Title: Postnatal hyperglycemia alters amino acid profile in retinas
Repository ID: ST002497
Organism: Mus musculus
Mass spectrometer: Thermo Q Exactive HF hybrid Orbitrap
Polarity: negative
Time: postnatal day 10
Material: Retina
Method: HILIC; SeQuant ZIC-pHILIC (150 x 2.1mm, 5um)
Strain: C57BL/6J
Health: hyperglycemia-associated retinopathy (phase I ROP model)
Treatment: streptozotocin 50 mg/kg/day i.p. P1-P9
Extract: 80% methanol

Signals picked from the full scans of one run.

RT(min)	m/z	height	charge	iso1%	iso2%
2.61	279.2326	1.8e5	1	20	-
2.61	283.1102	5.2e4	-	-	-
2.61	251.2012	4.3e4	-	-	-
2.61	301.2170	3.3e4	-	-	-
2.61	147.0302	2.5e4	-	-	-
2.61	345.2432	2.4e4	-	-	-
2.61	373.0449	2.4e4	-	-	-
2.64	548.2186	1.5e5	1	25	-
2.64	447.1342	8.6e4	1	21	-
2.64	249.1856	8.2e4	-	-	-
2.64	249.1525	7.7e4	-	-	-
2.64	281.1214	7.4e4	-	-	-
2.64	793.5435	5.9e4	-	-	-
2.64	319.2275	5.5e4	-	-	-
2.64	449.1499	5.3e4	-	-	-
2.64	277.2170	5.1e4	-	-	-
2.64	343.2276	3.4e4	-	-	-
2.64	291.1600	2.1e4	-	-	-
2.64	385.1781	1.9e4	-	-	-
2.64	327.1633	1.9e4	-	-	-
2.67	225.1854	1.2e5	1	15	-
2.67	277.1442	9.8e4	-	-	-
2.67	248.0796	7.5e4	-	-	-
2.67	319.1547	7.1e4	-	-	-
2.67	239.1647	7.0e4	-	-	-
2.67	297.2432	6.6e4	-	-	-
2.67	239.1283	6.4e4	-	-	-
2.67	213.1854	5.7e4	-	-	-
2.67	220.1461	5.7e4	-	-	-
2.67	295.1547	5.5e4	-	-	-
2.67	269.2120	5.2e4	-	-	-
2.67	233.1541	3.8e4	-	-	-
2.67	767.5261	3.6e4	-	-	-
2.67	247.1699	3.1e4	-	-	-
2.67	436.2450	3.1e4	-	-	-
2.67	241.2168	2.7e4	-	-	-
2.67	235.1698	2.6e4	-	-	-
2.67	209.1540	2.5e4	-	-	-
2.67	134.8636	2.4e4	-	-	-
2.67	299.2588	2.4e4	-	-	-
2.67	267.1962	2.3e4	-	-	-
2.67	209.0845	2.2e4	-	-	-
2.67	235.1368	2.1e4	-	-	-
2.67	263.0745	2.0e4	-	-	-
2.67	258.1530	2.0e4	-	-	-
2.67	359.2225	1.9e4	-	-	-
2.69	106.0200	9.5e4	-	-	-
2.69	205.1590	2.1e4	-	-	-
2.69	241.0716	2.1e4	-	-	-
2.72	135.0440	3.0e4	-	-	-
2.72	207.1382	2.8e4	-	-	-
2.72	119.0491	2.6e4	-	-	-
2.72	97.0283	2.2e4	-	-	-
2.72	247.0434	2.0e4	-	-	-
2.74	185.1538	1.9e5	1	11	-
2.74	309.1704	1.8e5	1	17	-
2.74	197.1539	1.4e5	1	12	-
2.74	244.1372	6.1e4	-	-	-
2.74	215.1646	5.2e4	-	-	-
2.74	241.1804	5.0e4	-	-	-
2.74	249.1492	4.5e4	-	-	-
2.74	271.2277	4.3e4	-	-	-
2.74	210.1063	4.2e4	-	-	-
2.74	279.1963	3.8e4	-	-	-
2.74	307.1548	3.4e4	-	-	-
2.74	506.2078	2.6e4	-	-	-
2.74	305.1392	2.2e4	-	-	-
2.77	524.2784	1.2e5	1	25	-
2.77	215.9699	9.0e4	-	-	-
2.77	480.3097	5.4e4	-	-	-
2.77	315.2539	5.3e4	-	-	-
2.77	299.0261	4.3e4	-	-	-
2.77	321.1703	4.3e4	-	-	-
2.77	313.2383	4.2e4	-	-	-
2.77	241.1440	3.8e4	-	-	-
2.77	132.8667	3.8e4	-	-	-
2.77	429.1552	3.0e4	-	-	-
2.77	336.1273	3.0e4	-	-	-
2.77	296.1323	2.9e4	-	-	-
2.77	211.1333	2.8e4	-	-	-
2.77	568.2687	2.7e4	-	-	-
2.77	243.1961	2.7e4	-	-	-
2.77	195.1382	2.7e4	-	-	-
2.77	268.1342	2.6e4	-	-	-
2.77	293.2659	2.5e4	-	-	-
2.77	325.1656	2.4e4	-	-	-
2.77	258.0801	2.4e4	-	-	-
2.77	356.1713	2.2e4	-	-	-
2.77	446.1821	2.2e4	-	-	-
2.77	237.1490	2.2e4	-	-	-
2.77	209.1177	2.0e4	-	-	-
2.77	213.1425	2.0e4	-	-	-
2.77	311.2225	1.9e4	-	-	-
2.77	599.3205	1.8e4	-	-	-
2.80	116.9274	5.8e4	-	-	-
2.80	213.1489	5.4e4	-	-	-
2.80	500.2783	4.6e4	-	-	-
2.80	239.1583	4.6e4	-	-	-
2.80	351.2175	3.9e4	-	-	-
2.80	291.1237	3.5e4	-	-	-
2.80	183.1381	2.9e4	-	-	-
2.80	217.9669	2.6e4	-	-	-
2.80	619.2892	2.4e4	-	-	-
2.80	298.1444	2.3e4	-	-	-
2.83	169.1224	8.0e4	-	-	-
2.85	187.1330	1.0e5	-	-	-
2.85	227.0708	5.3e4	-	-	-
2.85	196.0243	2.4e4	-	-	-
2.85	285.1817	1.9e4	-	-	-
2.88	270.1167	5.1e4	-	-	-
2.88	253.1441	4.1e4	-	-	-
2.88	153.0910	2.5e4	-	-	-
2.88	163.1118	2.4e4	-	-	-
2.88	333.1974	2.0e4	-	-	-
2.88	277.1079	1.9e4	-	-	-
2.90	155.1066	5.7e4	-	-	-
2.90	107.0551	3.5e4	-	-	-
2.90	452.2783	1.9e4	-	-	-
2.93	94.9958	1.8e5	-	-	-
2.93	221.0813	8.2e4	-	-	-
2.93	315.1745	3.8e4	-	-	-
2.93	177.0911	3.7e4	-	-	-
2.93	166.0395	2.8e4	-	-	-
2.93	556.3256	2.8e4	-	-	-
2.93	153.0177	2.7e4	-	-	-
2.93	174.0237	2.2e4	-	-	-
2.93	228.1313	2.1e4	-	-	-
2.93	199.1331	2.1e4	-	-	-
2.93	109.0507	1.9e4	-	-	-
2.96	202.0535	3.4e4	-	-	-
2.96	202.0898	2.1e4	-	-	-
2.96	258.1164	2.0e4	-	-	-
2.96	329.2332	2.0e4	-	-	-
2.96	155.0134	2.0e4	-	-	-
2.98	256.1008	4.6e4	-	-	-
2.98	106.0602	3.9e4	-	-	-
2.98	165.0546	2.6e4	-	-	-
2.98	250.0515	2.2e4	-	-	-
3.00	173.1173	6.5e4	-	-	-
3.00	198.0699	5.6e4	-	-	-
3.02	353.2332	3.3e4	-	-	-
3.02	301.1575	3.1e4	-	-	-
3.02	156.0590	2.3e4	-	-	-
3.07	141.0909	7.1e4	-	-	-
3.07	185.1173	6.0e4	-	-	-
3.07	206.1179	3.8e4	-	-	-
3.07	284.1293	3.7e4	-	-	-
3.07	198.9535	1.9e4	-	-	-
3.09	242.1756	1.3e5	1	18	-
3.09	171.0951	5.0e4	-	-	-
3.09	170.9845	2.7e4	-	-	-
3.09	321.1915	2.4e4	-	-	-
3.09	173.0744	2.1e4	-	-	-
3.11	207.1019	3.7e4	-	-	-
3.11	170.9959	2.1e4	-	-	-
3.11	179.0704	1.9e4	-	-	-
3.13	225.0070	8.1e4	-	-	-
3.13	237.1127	2.8e4	-	-	-
3.13	225.1125	2.6e4	-	-	-
3.16	171.1016	1.5e5	-	-	-
3.16	194.9877	1.4e5	-	-	-
3.16	178.0863	1.1e5	-	-	-
3.16	159.0836	6.5e4	-	-	-
3.16	188.0741	3.7e4	-	-	-
3.16	227.0706	3.2e4	-	-	-
3.16	151.0389	2.5e4	-	-	-
3.16	400.1911	1.9e4	-	-	-
3.18	246.1131	3.3e4	-	-	-
3.18	236.0671	2.7e4	-	-	-
3.18	213.1125	2.4e4	-	-	-
3.18	184.9670	2.4e4	-	-	-
3.18	206.0461	2.1e4	-	-	-
3.18	192.1020	1.9e4	-	-	-
3.21	188.0377	8.5e4	-	-	-
3.21	185.0824	3.9e4	-	-	-
3.21	194.0561	3.7e4	-	-	-
3.21	182.0926	2.2e4	-	-	-
3.23	145.0858	1.1e5	-	-	-
3.23	369.2279	6.5e4	-	-	-
3.23	279.0330	3.9e4	-	-	-
3.26	159.0586	1.5e5	-	-	-
3.26	917.4810	5.5e4	-	-	-
3.28	530.2789	1.8e5	-	-	-
3.28	146.0236	1.8e5	-	-	-
3.28	157.0859	1.3e5	-	-	-
3.28	244.0643	1.1e5	-	-	-
3.31	283.1183	1.3e5	-	-	-
3.31	112.6522	1.3e5	-	-	-
3.31	113.3166	1.1e5	-	-	-
3.31	112.6534	1.0e5	-	-	-
3.31	112.9034	1.0e5	-	-	-
3.31	260.0959	4.0e4	-	-	-
3.34	905.0647	1.1e5	-	-	-
3.34	279.3432	1.0e5	-	-	-
3.34	226.2676	1.0e5	-	-	-
3.34	461.7700	9.3e4	-	-	-
3.34	628.5153	9.1e4	-	-	-
3.34	186.9977	6.6e4	-	-	-
3.34	88.3859	6.6e4	-	-	-
3.34	133.8865	6.3e4	-	-	-
